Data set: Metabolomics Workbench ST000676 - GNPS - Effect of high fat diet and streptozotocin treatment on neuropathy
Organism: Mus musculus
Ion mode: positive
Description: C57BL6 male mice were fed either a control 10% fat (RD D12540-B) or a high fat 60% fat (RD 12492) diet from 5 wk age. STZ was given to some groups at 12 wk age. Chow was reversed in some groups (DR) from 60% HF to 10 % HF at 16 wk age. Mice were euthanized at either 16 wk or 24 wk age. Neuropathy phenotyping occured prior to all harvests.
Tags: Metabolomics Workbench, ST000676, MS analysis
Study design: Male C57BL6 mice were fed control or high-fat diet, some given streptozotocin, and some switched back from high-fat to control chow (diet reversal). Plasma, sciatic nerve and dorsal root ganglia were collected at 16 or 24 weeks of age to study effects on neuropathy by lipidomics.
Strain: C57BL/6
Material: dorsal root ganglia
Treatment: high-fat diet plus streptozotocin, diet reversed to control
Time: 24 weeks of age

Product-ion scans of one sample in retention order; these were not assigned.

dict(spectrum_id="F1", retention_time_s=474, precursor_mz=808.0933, peak_list=[(628.599, 1000), (667.598, 529), (419.351, 474), (646.621, 443), (262.253, 410), (390.277, 311), (184.071, 130), (280.263, 126), (250.247, 123), (666.594, 118), (264.270, 113), (806.014, 111), (384.383, 111), (616.606, 97), (630.603, 77), (790.641, 74), (628.635, 69), (415.316, 67), (424.387, 54), (421.356, 54), (646.660, 50), (392.306, 43), (245.233, 41), (388.272, 34), (163.150, 33), (630.631, 33), (616.575, 32), (610.589, 32)])

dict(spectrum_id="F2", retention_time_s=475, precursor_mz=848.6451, peak_list=[(848.648, 1000), (790.670, 231), (663.614, 154), (184.072, 32), (662.616, 27), (707.593, 26), (661.610, 12), (833.674, 12), (789.679, 10), (845.943, 7), (831.684, 6), (651.623, 5), (669.627, 5)])

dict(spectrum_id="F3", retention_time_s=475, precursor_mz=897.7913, peak_list=[(792.669, 1000), (712.630, 606), (810.676, 517), (630.617, 337), (839.691, 334), (796.661, 299), (207.998, 274), (690.657, 255), (810.602, 122), (619.521, 116), (837.672, 115), (264.269, 97), (88.112, 97), (612.602, 84), (634.606, 71), (711.623, 66), (713.643, 63), (618.519, 62), (730.622, 56), (837.701, 55), (648.631, 52), (616.596, 51), (301.139, 51), (839.634, 46), (778.597, 46), (618.540, 42), (838.644, 41), (821.711, 40)])

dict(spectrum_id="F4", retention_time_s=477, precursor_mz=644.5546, peak_list=[(644.563, 1000), (627.535, 953), (385.276, 363), (311.239, 342), (609.532, 298), (293.229, 185), (387.287, 86), (626.628, 62), (361.271, 60), (227.184, 43), (515.353, 41), (329.246, 39), (223.151, 37), (131.086, 37), (145.101, 34), (269.228, 31), (161.133, 29), (211.139, 28), (626.578, 26), (609.495, 26), (241.160, 25), (201.167, 24), (199.142, 24), (133.102, 23), (237.163, 23), (213.165, 23), (159.114, 22), (117.071, 22)])

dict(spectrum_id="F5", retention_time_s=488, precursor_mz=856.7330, peak_list=[(780.672, 1000), (184.073, 654), (618.617, 455), (798.682, 284), (838.701, 247), (264.268, 112), (59.063, 108), (600.608, 95), (676.653, 78), (796.554, 65), (636.629, 63), (694.671, 55), (658.638, 48), (853.987, 45), (659.595, 40)])

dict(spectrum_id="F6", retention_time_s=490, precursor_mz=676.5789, peak_list=[(659.559, 1000), (327.286, 582), (641.547, 513), (389.300, 476), (658.651, 422), (315.269, 255), (297.258, 174), (217.191, 154), (293.313, 95), (355.328, 86), (659.496, 84), (341.311, 78), (254.265, 52), (658.691, 50), (658.596, 50), (658.611, 50), (333.300, 48), (292.284, 45), (389.326, 39), (95.089, 38), (191.182, 36), (121.097, 36), (658.417, 33), (215.174, 29), (203.174, 28), (199.140, 28), (137.131, 23), (135.112, 23)])

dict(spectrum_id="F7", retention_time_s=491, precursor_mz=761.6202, peak_list=[(184.074, 1000), (620.600, 842), (185.076, 161), (340.293, 92), (369.331, 88), (421.327, 75), (619.611, 70), (341.296, 69), (422.335, 63), (420.322, 50), (393.296, 49), (339.289, 49), (396.359, 47), (618.591, 47), (368.335, 43), (342.293, 40), (394.291, 38)])

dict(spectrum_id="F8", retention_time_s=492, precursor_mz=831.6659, peak_list=[(831.677, 1000), (813.690, 872), (651.638, 207), (633.628, 170), (184.073, 103), (650.634, 100), (632.624, 87), (649.631, 80), (631.621, 75), (265.272, 57), (264.268, 43), (811.685, 31), (812.686, 31), (669.651, 30), (621.626, 26), (266.274, 25), (635.641, 19), (619.619, 14), (620.628, 13), (185.076, 13), (630.617, 13), (668.646, 13), (648.628, 13), (634.636, 10)])

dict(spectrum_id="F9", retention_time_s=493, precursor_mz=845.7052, peak_list=[(810.680, 1000), (828.692, 563), (648.629, 380), (630.618, 271), (264.268, 76), (666.638, 55), (618.618, 49), (632.630, 40), (252.267, 13), (184.073, 12), (384.384, 11)])

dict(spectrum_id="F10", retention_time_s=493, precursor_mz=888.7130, peak_list=[(830.661, 1000), (703.655, 596), (812.690, 279), (184.072, 107), (811.682, 89), (650.637, 80), (59.063, 67), (649.629, 49), (632.625, 41), (631.623, 33), (689.635, 27)])

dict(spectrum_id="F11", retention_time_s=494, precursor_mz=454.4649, peak_list=[(454.461, 1000), (380.390, 421), (413.260, 158), (413.280, 157), (366.373, 129), (398.398, 119), (436.494, 102), (338.381, 90), (419.243, 63), (339.288, 62), (354.414, 58), (352.400, 57), (398.375, 55), (300.327, 48), (354.368, 46), (336.366, 45), (398.418, 37), (338.360, 34), (100.076, 31), (312.345, 22), (58.066, 19), (356.392, 12)])

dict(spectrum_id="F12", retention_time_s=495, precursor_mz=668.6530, peak_list=[(650.634, 1000), (668.647, 443), (632.619, 202), (265.272, 101), (264.273, 88), (266.276, 58), (620.643, 53), (649.642, 49), (633.550, 30), (253.275, 27), (651.568, 22), (618.601, 20), (620.598, 17), (252.270, 17), (386.383, 16), (366.296, 14), (283.280, 14), (620.610, 14), (343.314, 14), (648.606, 13), (282.283, 12), (648.569, 12), (284.279, 11), (385.392, 10)])

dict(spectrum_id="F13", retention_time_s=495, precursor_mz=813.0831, peak_list=[(794.687, 1000), (632.631, 805), (264.267, 428), (650.645, 361), (795.688, 181), (614.621, 128), (633.634, 117), (184.073, 98), (265.273, 85), (282.276, 46), (631.617, 46), (616.637, 41), (630.619, 38), (266.273, 34), (252.269, 33), (631.639, 31), (634.640, 28), (615.620, 26), (651.640, 26), (368.386, 20), (602.610, 16), (620.636, 15), (651.669, 14), (649.641, 14), (253.276, 13), (620.614, 12), (283.283, 10), (355.416, 10)])

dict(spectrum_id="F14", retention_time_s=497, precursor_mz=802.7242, peak_list=[(640.648, 1000), (184.073, 869), (622.635, 614), (661.611, 375), (639.646, 286), (621.638, 161), (638.642, 111), (620.631, 73), (784.670, 53), (185.076, 46), (687.627, 40), (800.113, 32)])

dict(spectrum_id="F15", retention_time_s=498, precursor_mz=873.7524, peak_list=[(815.700, 1000), (184.072, 246), (688.631, 191), (797.694, 164), (185.076, 42), (796.686, 42), (635.644, 39), (689.644, 35), (838.704, 33), (856.711, 27), (634.641, 26), (186.076, 22), (633.641, 20), (687.631, 18), (814.711, 16), (354.408, 14), (59.063, 14)])

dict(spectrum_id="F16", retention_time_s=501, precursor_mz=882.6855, peak_list=[(882.696, 1000), (794.686, 141), (812.699, 83), (823.566, 61), (184.074, 56), (632.630, 48), (870.690, 21), (71.063, 17), (264.268, 9), (614.620, 8), (870.731, 7), (864.747, 5)])

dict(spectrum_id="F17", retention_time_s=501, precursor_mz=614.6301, peak_list=[(579.534, 1000), (313.273, 489), (341.305, 488), (264.268, 325), (327.288, 65), (597.548, 57), (239.236, 14), (285.278, 13), (257.248, 11), (577.690, 11)])

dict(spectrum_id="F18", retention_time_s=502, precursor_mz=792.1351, peak_list=[(607.563, 1000), (606.557, 958), (594.602, 856), (184.072, 412), (651.545, 244), (605.551, 202), (493.401, 189), (607.532, 157), (606.536, 157), (264.276, 138), (352.285, 120), (185.085, 87), (184.082, 87), (262.250, 69), (605.571, 52)])

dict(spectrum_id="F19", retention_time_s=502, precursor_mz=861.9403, peak_list=[(354.410, 1000), (861.945, 305), (676.631, 133), (844.682, 62), (826.705, 43), (662.613, 26), (844.713, 25), (664.655, 23), (646.636, 18), (508.532, 14), (682.662, 12), (803.641, 11), (353.275, 11)])

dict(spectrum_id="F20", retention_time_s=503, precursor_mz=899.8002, peak_list=[(899.792, 1000), (794.687, 436), (812.693, 297), (839.705, 146), (632.635, 142), (714.646, 55), (841.710, 50), (264.268, 37), (88.113, 36), (892.671, 28), (509.550, 24), (780.640, 21), (184.072, 21), (614.607, 20), (650.653, 19), (794.750, 17), (616.656, 16), (185.080, 14), (508.540, 10), (715.665, 10), (650.613, 9), (264.280, 9), (614.626, 7), (896.851, 7), (841.758, 6), (816.699, 6), (714.676, 6), (656.626, 6)])

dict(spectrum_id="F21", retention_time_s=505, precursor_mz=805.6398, peak_list=[(805.642, 1000), (664.622, 877), (662.616, 171), (663.620, 167), (184.075, 30), (690.644, 28), (661.618, 10)])

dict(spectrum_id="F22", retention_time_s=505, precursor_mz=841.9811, peak_list=[(184.073, 1000), (824.695, 939), (679.677, 545), (661.665, 363), (782.629, 356), (662.643, 314), (644.633, 276), (823.705, 153), (658.639, 142), (264.269, 77), (678.673, 76), (632.634, 55), (680.657, 43), (660.657, 42), (781.635, 41), (817.710, 36), (657.639, 33), (646.646, 33)])

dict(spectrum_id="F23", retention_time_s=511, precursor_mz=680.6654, peak_list=[(663.454, 1000), (607.390, 309), (575.500, 279), (407.315, 265), (551.326, 221), (495.265, 191), (383.315, 173), (680.665, 72), (439.201, 42), (662.646, 32), (409.330, 18), (263.236, 16), (381.300, 15), (383.148, 13), (354.414, 11)])

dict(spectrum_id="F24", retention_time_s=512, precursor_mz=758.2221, peak_list=[(758.221, 1000), (281.051, 160), (503.108, 132), (429.090, 91), (341.017, 77), (415.037, 57), (355.074, 51), (221.084, 39), (147.066, 16), (326.967, 15), (295.105, 12), (339.292, 12), (207.033, 11), (184.072, 11), (367.314, 9), (392.292, 8), (266.998, 7), (369.335, 7), (299.051, 6), (741.182, 6), (395.360, 6), (400.986, 6), (755.796, 5)])

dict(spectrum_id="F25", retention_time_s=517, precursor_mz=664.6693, peak_list=[(664.664, 1000), (608.398, 960), (646.650, 684), (496.268, 667), (552.328, 641), (495.267, 294), (264.268, 207), (341.301, 193), (440.210, 182), (551.330, 153), (629.538, 136), (439.199, 125), (607.396, 106), (628.627, 90), (59.063, 61), (363.285, 52), (327.081, 52), (549.503, 45), (629.573, 45), (549.488, 37), (647.667, 35), (383.147, 35), (647.571, 33), (289.252, 29), (384.143, 29), (282.285, 27), (606.614, 24), (282.268, 24)])

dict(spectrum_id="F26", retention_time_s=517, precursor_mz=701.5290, peak_list=[(701.535, 1000), (282.280, 738), (283.283, 495), (684.564, 247), (684.619, 247), (354.417, 193), (372.108, 121), (603.523, 116), (603.558, 116), (295.094, 108), (308.304, 107), (354.406, 89), (312.259, 83), (309.303, 83), (683.587, 82), (297.091, 81), (221.092, 70), (222.084, 47), (683.715, 41), (308.292, 28), (295.114, 27)])

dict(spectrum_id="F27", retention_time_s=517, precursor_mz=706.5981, peak_list=[(706.594, 1000), (601.521, 249), (184.073, 172), (407.318, 157), (59.062, 151), (409.335, 144), (573.490, 141), (591.554, 122), (689.583, 99), (433.325, 93), (630.626, 86), (411.342, 71), (355.410, 54), (261.210, 49), (579.366, 48), (689.619, 39), (580.384, 36), (580.363, 33), (265.246, 33), (671.387, 32), (704.297, 27), (688.628, 26), (671.643, 26), (671.475, 26), (354.418, 26), (420.246, 26), (648.623, 26), (648.692, 26)])

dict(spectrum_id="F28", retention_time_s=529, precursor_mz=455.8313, peak_list=[(321.211, 1000), (455.830, 447), (407.326, 134), (354.415, 53), (339.219, 24), (314.700, 21), (162.944, 17), (181.030, 16), (163.016, 14), (125.000, 13), (434.831, 11)])

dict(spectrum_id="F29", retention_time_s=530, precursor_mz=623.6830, peak_list=[(536.576, 1000), (623.679, 435), (88.114, 154), (284.291, 21), (605.626, 13)])

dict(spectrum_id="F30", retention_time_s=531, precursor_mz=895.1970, peak_list=[(835.620, 1000), (711.625, 777), (836.622, 612), (712.628, 367), (895.198, 349), (689.645, 284), (690.646, 107), (146.982, 103), (892.843, 35), (467.247, 31)])
